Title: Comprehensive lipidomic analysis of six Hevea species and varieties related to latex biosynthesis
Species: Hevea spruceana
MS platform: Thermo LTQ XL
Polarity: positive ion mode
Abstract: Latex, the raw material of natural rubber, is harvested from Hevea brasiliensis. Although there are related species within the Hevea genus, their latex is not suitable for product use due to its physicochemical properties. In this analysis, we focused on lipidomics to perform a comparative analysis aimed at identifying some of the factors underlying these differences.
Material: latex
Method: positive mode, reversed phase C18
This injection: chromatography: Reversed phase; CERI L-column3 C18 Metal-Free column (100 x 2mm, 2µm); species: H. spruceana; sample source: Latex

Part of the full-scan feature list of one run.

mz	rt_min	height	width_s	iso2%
681.6	25.37	4.9e3	49	-
1055.9	25.37	4.8e3	20	-
1090.9	25.37	4.0e3	37	-
892.7	25.44	8.8e3	32	-
593.5	25.44	8.3e3	24	-
698.6	25.44	7.7e3	12	-
411.3	25.44	7.5e3	20	-
790.3	25.44	6.7e3	57	-
219.2	25.44	6.3e3	57	-
263.2	25.44	6.1e3	20	-
579.5	25.44	6.0e3	28	-
938.8	25.51	5.7e3	20	-
1048.3	25.51	3.3e3	32	-
1022.8	25.58	8.4e3	12	-
1317.4	25.58	7.0e3	20	-
1080.3	25.58	6.1e3	110	-
221.1	25.58	5.8e3	20	-
497.2	25.64	8.7e3	33	-
1054.9	25.64	7.5e3	44	-
281.1	25.64	6.0e3	77	-
983.9	25.64	5.4e3	24	-
271.2	25.64	4.8e3	37	-
225.0	25.64	3.7e3	85	-
359.0	25.78	6.1e3	226	-
937.7	25.78	4.8e3	28	-
681.6	25.78	4.6e3	16	-
1130.9	25.85	8.3e3	20	-
848.7	25.85	7.9e3	16	-
1092.9	25.85	6.4e3	20	-
763.3	25.85	4.3e3	24	-
885.3	25.85	4.2e3	20	-
994.8	25.92	6.3e3	29	-
862.7	25.92	4.1e3	20	-
259.2	25.98	6.6e3	16	-
299.1	25.98	5.0e3	41	-
597.3	25.98	4.1e3	24	-
532.4	25.98	3.0e3	24	-
409.4	26.05	9.4e3	36	-
900.7	26.05	9.0e3	40	-
1064.9	26.05	8.8e3	20	-
209.1	26.05	6.5e3	64	-
595.2	26.12	7.5e3	113	-
920.8	26.12	6.7e3	24	-
928.2	26.12	6.5e3	134	-
877.7	26.19	6.7e3	56	-
393.3	26.32	9.8e3	20	-
273.2	26.32	9.1e3	44	-
1106.7	26.32	8.6e3	270	-
221.1	26.32	8.4e3	20	-
938.8	26.32	6.2e3	16	-
982.8	26.32	5.7e3	52	-
665.6	26.32	5.4e3	40	-
1163.6	26.39	4.9e3	32	-
445.1	26.52	6.7e3	24	-
790.4	26.52	6.6e3	60	-
780.7	26.52	6.1e3	32	-
597.4	26.59	8.9e3	40	-
792.7	26.59	6.6e3	32	-
209.2	26.59	6.0e3	20	-
737.2	26.59	4.5e3	36	-
341.3	26.65	9.9e3	12	-
429.1	26.72	7.9e3	121	-
519.2	26.85	4.4e3	24	-
1012.5	26.85	3.9e3	57	-
939.8	26.92	8.2e3	28	-
699.6	26.92	7.0e3	209	-
503.1	26.92	4.9e3	40	-
763.3	26.92	4.5e3	44	-
875.8	26.99	9.8e3	16	-
702.6	26.99	8.9e3	125	-
1125.0	26.99	8.1e3	16	-
503.1	27.06	7.5e3	77	-
327.2	27.06	6.4e3	24	-
281.1	27.06	6.2e3	141	-
1008.9	27.06	5.8e3	32	-
219.2	27.06	5.5e3	68	-
1485.1	27.06	5.0e3	28	-
953.8	27.12	8.9e3	28	-
834.8	27.19	9.6e3	24	-
523.5	27.26	8.4e3	57	-
687.2	27.33	5.7e3	28	-
549.5	27.33	4.9e3	49	-
327.3	27.33	4.7e3	53	-
790.3	27.39	5.1e3	53	-
889.8	27.46	9.5e3	16	-
986.9	27.53	9.6e3	20	-
1193.0	27.53	9.3e3	36	-
537.5	27.60	8.2e3	53	-
597.4	27.60	4.5e3	36	-
1463.1	27.66	8.1e3	32	-
331.2	27.73	8.6e3	20	-
842.8	27.80	8.3e3	20	-
976.3	27.86	8.9e3	97	-
503.1	27.86	6.4e3	44	-
1095.3	27.93	6.9e3	117	-
580.5	27.93	6.2e3	24	-
299.1	27.93	5.6e3	242	-
1022.9	27.93	5.0e3	20	-
349.2	28.00	6.8e3	166	-
1261.1	28.07	8.8e3	28	-
219.2	28.07	6.2e3	189	-
1343.1	28.13	6.7e3	28	-
203.1	28.13	6.4e3	24	-
813.2	28.13	5.1e3	32	-
1031.5	28.13	4.3e3	60	-
579.5	28.20	8.8e3	44	-
1213.0	28.20	8.5e3	28	-
919.8	28.27	9.4e3	24	-
1050.9	28.27	7.2e3	36	-
892.8	28.33	6.1e3	36	-
415.1	28.40	6.5e3	64	-
349.2	28.40	5.6e3	68	-
1122.0	28.40	5.3e3	20	-
1260.0	28.47	8.2e3	28	-
1495.2	28.47	7.2e3	32	-
331.2	28.47	6.5e3	72	-
976.9	28.53	8.7e3	28	-
431.3	28.53	7.1e3	96	-
503.1	28.53	6.6e3	60	-
355.3	28.60	4.3e3	48	-
894.8	28.67	8.8e3	32	-
698.2	28.67	7.9e3	262	-
281.1	28.67	7.1e3	60	-
789.2	28.74	9.2e3	229	-
503.1	28.74	8.1e3	20	-
1303.2	28.74	6.0e3	52	-
209.1	28.80	7.5e3	155	-
359.0	28.80	6.6e3	128	-
369.1	28.87	6.4e3	36	-
401.1	28.87	5.6e3	161	-
468.8	28.87	5.0e3	24	-
922.9	29.00	9.5e3	20	-
1211.3	29.00	4.6e3	16	-
1408.4	29.07	9.3e3	20	-
223.1	29.07	8.4e3	129	-
1146.6	29.07	5.2e3	52	-
647.5	29.07	5.0e3	60	-
1386.4	29.14	6.9e3	24	-
1382.9	29.14	5.7e3	24	-
203.1	29.14	4.5e3	28	-
551.5	29.14	4.0e3	36	-
962.9	29.20	6.3e3	24	-
790.3	29.40	6.1e3	65	-
639.2	29.40	5.7e3	182	-
1049.9	29.40	4.7e3	28	-
993.4	29.40	4.0e3	85	-
414.3	29.47	8.3e3	56	-
503.1	29.47	7.7e3	32	-
487.3	29.47	6.0e3	40	-
415.1	29.47	4.7e3	28	-
890.9	29.47	4.7e3	24	-
231.1	29.47	3.5e3	44	-
262.8	29.47	2.7e3	20	-
532.4	29.67	4.8e3	36	-
427.1	29.67	3.1e3	32	-
429.1	29.74	8.1e3	156	-
331.2	29.74	7.1e3	101	-
1081.3	29.74	6.6e3	113	-
221.1	29.74	4.4e3	86	-
1103.0	29.81	8.6e3	24	-
1529.4	29.81	3.3e3	16	-
349.2	29.87	7.4e3	48	-
1247.1	29.94	6.6e3	20	-
596.2	29.94	4.5e3	80	-
926.3	29.94	3.1e3	40	-
223.1	30.08	7.5e3	28	-
281.1	30.08	5.7e3	57	-
355.3	30.08	4.1e3	24	-
349.2	30.14	6.5e3	58	-
746.3	30.21	4.6e3	85	-
216.0	30.21	2.2e3	28	-
415.1	30.28	4.4e3	86	-
487.3	30.28	3.7e3	59	-
1146.6	30.28	3.2e3	41	-
885.3	30.35	8.7e3	226	-
687.2	30.35	6.4e3	196	-
597.3	30.35	5.1e3	93	-
1002.3	30.35	3.6e3	45	-
1260.6	30.41	6.2e3	80	-
793.2	30.41	5.0e3	49	-
219.2	30.41	4.2e3	20	-
685.6	30.48	4.8e3	44	-
327.2	30.48	4.5e3	60	-
596.2	30.48	3.3e3	24	-
223.1	30.55	6.8e3	16	-
905.2	30.68	5.2e3	41	-
355.1	30.89	9.7e3	129	-
341.1	30.89	7.1e3	19	-
481.9	30.89	6.6e3	25	-
790.4	30.89	6.2e3	55	-
705.6	30.89	6.1e3	49	-
404.8	30.89	4.3e3	22	-
519.2	30.94	8.4e3	25	-
906.2	30.97	3.0e3	13	-
359.9	30.97	2.6e3	15	-
341.1	31.00	5.7e3	8	-
708.5	31.03	7.8e3	18	-
813.2	31.03	5.1e3	53	-
219.2	31.07	4.6e3	34	-
330.8	31.07	3.2e3	12	-
